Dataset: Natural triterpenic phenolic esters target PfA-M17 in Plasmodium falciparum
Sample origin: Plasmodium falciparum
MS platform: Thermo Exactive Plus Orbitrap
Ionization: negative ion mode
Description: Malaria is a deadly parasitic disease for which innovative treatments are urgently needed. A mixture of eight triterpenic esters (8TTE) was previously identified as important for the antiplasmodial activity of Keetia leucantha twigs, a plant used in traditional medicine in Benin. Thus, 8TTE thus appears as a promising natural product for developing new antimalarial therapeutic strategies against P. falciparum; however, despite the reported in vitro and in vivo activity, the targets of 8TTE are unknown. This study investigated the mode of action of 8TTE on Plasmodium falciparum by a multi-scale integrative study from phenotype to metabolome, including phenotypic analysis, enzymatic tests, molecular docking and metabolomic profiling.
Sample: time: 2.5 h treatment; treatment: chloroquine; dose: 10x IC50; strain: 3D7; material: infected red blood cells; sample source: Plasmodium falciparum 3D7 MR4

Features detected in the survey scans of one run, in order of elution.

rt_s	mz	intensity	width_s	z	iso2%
1176	316.167	2.8e6	4	1	30
1176	593.414	2.6e6	4	1	-
1176	589.419	2.4e6	3	1	-
1176	521.357	2.3e6	4	1	-
1176	594.446	1.4e6	4	1	-
1176	285.124	1.2e6	4	-	-
1176	357.190	1.2e6	5	-	-
1176	575.404	9.2e5	4	-	-
1176	276.196	8.6e5	4	-	-
1176	364.211	7.8e5	10	-	-
1176	464.299	6.4e5	5	-	-
1176	407.266	5.2e5	4	-	-
1176	549.388	5.1e5	6	-	-
1176	426.284	5.1e5	4	-	-
1176	560.404	4.5e5	2	-	-
1176	649.440	4.3e5	7	-	-
1176	307.201	4.3e5	31	-	-
1176	579.435	4.2e5	3	-	-
1176	619.430	3.9e5	5	-	-
1177	577.419	2.7e6	4	1	-
1177	386.253	1.9e6	19	1	-
1177	563.404	1.6e6	4	1	-
1177	495.342	5.1e5	7	-	-
1177	412.232	4.5e5	3	-	-
1177	495.378	4.2e5	14	-	-
1177	358.258	4.2e6	6	1	-
1177	581.414	2.1e6	4	1	-
1177	509.357	2.1e6	5	1	-
1177	336.217	1.3e6	39	-	-
1177	551.404	1.1e6	7	1	-
1177	304.167	1.0e6	4	-	-
1177	424.305	1.0e6	4	-	-
1177	567.471	6.7e5	3	-	-
1177	373.241	6.3e5	12	-	-
1177	387.248	6.2e5	12	-	-
1177	523.372	5.5e5	6	-	-
1177	566.423	4.9e5	4	-	-
1177	338.252	4.6e5	3	-	-
1177	553.456	4.6e5	5	-	-
1177	668.482	4.6e5	5	-	-
1177	509.393	4.3e5	7	-	-
1177	440.300	4.1e5	4	-	-
1177	362.243	3.9e5	6	-	-
1177	667.616	3.9e5	8	-	-
1178	595.503	3.4e6	6	1	-
1178	597.519	2.4e6	6	1	-
1178	315.264	2.2e6	6	1	-
1178	338.232	2.1e6	19	1	-
1178	611.534	1.5e6	5	1	-
1178	350.279	1.1e6	4	-	-
1178	430.298	9.0e5	4	-	-
1178	373.224	8.1e5	4	-	-
1178	412.316	5.6e5	5	-	-
1178	635.533	4.7e5	2	-	-
1178	407.247	4.6e5	3	-	-
1178	356.279	4.1e5	5	-	-
1178	626.544	2.7e6	6	1	-
1178	432.329	1.5e6	7	-	-
1178	276.159	1.3e6	6	-	-
1178	696.586	1.0e6	4	1	-
1178	680.591	9.2e5	5	1	-
1178	568.430	9.2e5	6	-	-
1178	664.560	8.9e5	4	-	-
1178	662.581	8.4e5	4	-	-
1178	431.332	7.4e5	7	-	-
1178	529.383	6.5e5	6	-	-
1178	408.307	4.6e5	6	-	-
1178	510.225	4.4e5	3	-	-
1178	406.278	3.9e5	4	-	-
1179	499.373	3.0e6	6	1	-
1179	501.389	2.6e6	5	1	-
1179	530.415	2.6e6	4	1	-
1179	515.404	1.9e6	5	1	-
1179	290.175	1.5e6	5	-	-
1179	335.203	1.3e6	6	-	-
1179	555.471	1.0e6	6	-	-
1179	497.394	8.8e5	6	-	-
1179	566.451	8.8e5	5	-	-
1179	584.461	8.6e5	6	-	-
1179	600.456	7.7e5	5	-	-
1179	389.300	7.4e5	4	-	-
1179	579.471	6.8e5	7	-	-
1179	585.518	6.4e5	3	-	-
1179	573.482	6.3e5	5	-	-
1179	485.430	6.0e5	6	-	-
1179	384.201	4.9e5	4	-	-
1179	544.383	4.9e5	3	-	-
1179	473.346	4.8e5	3	-	-
1179	385.233	4.6e5	12	-	-
1179	443.347	4.4e5	6	-	-
1179	483.340	3.9e5	3	-	-
1179	647.534	3.8e5	3	-	-
1179	336.199	2.2e6	6	-	-
1179	421.269	1.3e6	10	1	-
1179	362.280	1.0e6	9	-	-
1179	570.482	1.0e6	5	1	-
1179	540.399	1.0e6	6	1	-
1179	489.388	8.1e5	3	-	-
1179	649.549	6.8e5	4	-	-
1179	664.487	6.1e5	5	-	-
1179	593.523	5.9e5	5	-	-
1179	576.508	4.8e5	3	-	-
1180	250.152	8.2e5	4	-	-
1180	527.404	5.1e5	3	-	-
1180	637.533	4.2e5	4	-	-
1180	676.487	4.0e5	3	-	-
1180	540.435	3.8e5	3	-	-
1181	531.399	3.3e6	3	1	-
1181	627.528	2.8e6	4	1	-
1181	291.196	1.9e6	5	-	-
1181	640.560	1.4e6	4	1	-
1181	403.271	1.0e6	6	-	-
1181	459.342	9.3e5	6	-	-
1181	477.352	8.4e5	5	-	-
1181	481.362	7.5e5	4	-	-
1181	577.492	7.3e5	3	-	-
1181	329.206	7.2e5	6	-	-
1181	528.399	5.4e5	5	-	-
1181	678.575	4.8e5	4	-	-
1181	554.414	4.7e5	4	-	-
1181	510.388	4.5e5	5	-	-
1181	695.529	4.0e5	2	-	-
1181	499.409	4.0e5	3	-	-
1181	610.548	3.9e5	6	-	-
1181	266.211	4.0e6	9	1	-
1181	349.224	2.6e6	5	-	-
1181	365.243	2.3e6	13	1	-
1181	357.310	1.9e6	5	1	-
1181	326.315	1.8e6	4	-	-
1181	544.430	1.7e6	4	1	-
1181	342.263	1.2e6	7	-	-
1181	485.394	1.0e6	4	-	-
1181	642.539	5.3e5	4	-	-
1181	581.523	5.3e5	2	-	-
1181	546.410	4.9e5	3	-	-
1181	682.498	4.4e5	3	-	-
1182	265.191	3.8e6	4	1	-
1182	339.227	2.4e6	6	1	-
1182	328.247	1.9e6	7	1	-
1182	351.222	8.1e5	5	-	-
1182	514.419	5.4e5	6	-	-
1182	694.570	5.3e5	6	-	-
1182	527.367	5.3e5	6	-	-
1182	321.193	4.4e5	11	-	-
1182	542.415	4.3e5	6	-	-
1182	512.404	2.3e6	4	1	-
1182	314.232	2.2e6	6	1	-
1182	285.217	1.6e6	17	-	-
1182	375.248	1.0e6	11	-	-
1182	318.170	8.3e5	4	-	-
1182	480.342	7.1e5	9	-	-
1182	396.237	5.7e5	55	-	-
1182	374.272	5.4e5	9	-	-
1182	290.188	5.1e5	3	-	-
1182	348.264	4.1e5	7	-	-
1183	371.253	2.7e6	25	1	-
1183	608.534	2.0e6	4	1	-
1183	389.316	1.1e6	4	1	-
1183	417.331	6.5e5	7	-	-
1183	346.258	5.1e5	9	-	-
1183	357.246	4.4e5	22	-	-
1183	333.217	3.8e5	24	-	-
1183	317.199	3.1e6	4	1	31
1183	373.232	1.7e6	5	1	-
1183	470.394	1.6e6	6	1	-
1183	272.222	1.2e6	4	-	-
1183	596.462	6.3e5	6	-	-
1184	401.256	7.9e5	6	-	-
1184	508.373	5.8e5	5	-	-
1184	345.274	5.3e5	7	-	-
1184	564.435	4.0e6	4	1	-
1184	439.352	2.8e6	10	1	-
1184	262.180	1.8e6	6	1	-
1184	365.279	1.4e6	6	1	-
1184	327.227	1.3e6	7	-	-
1184	654.503	4.7e5	4	-	-
1185	565.420	3.9e6	4	1	-
1185	577.420	9.2e5	6	1	-
1185	648.493	7.9e5	4	-	-
1185	282.214	7.6e5	4	-	-
1185	562.420	5.1e5	5	-	-
1185	344.223	4.9e5	3	-	-
1185	338.269	4.6e5	7	-	-
1185	592.430	4.4e5	5	-	-
1185	651.476	3.8e5	4	-	-
1186	583.430	9.3e5	7	1	-
1186	388.230	8.7e5	5	-	-
1186	324.253	6.9e5	19	-	-
1186	638.508	5.6e5	4	-	-
1186	505.363	5.2e5	3	-	-
1186	387.234	4.8e5	5	-	-
1186	608.461	4.4e5	5	-	-
1186	279.243	8.1e5	5	-	-
1186	636.493	6.2e5	6	-	-
1186	301.220	5.5e5	17	-	-
1186	535.409	4.9e5	4	-	-
1186	483.378	4.8e5	12	-	-
1186	622.477	4.4e5	7	-	-
1186	620.460	4.3e5	3	-	-
1186	668.483	4.1e5	4	-	-
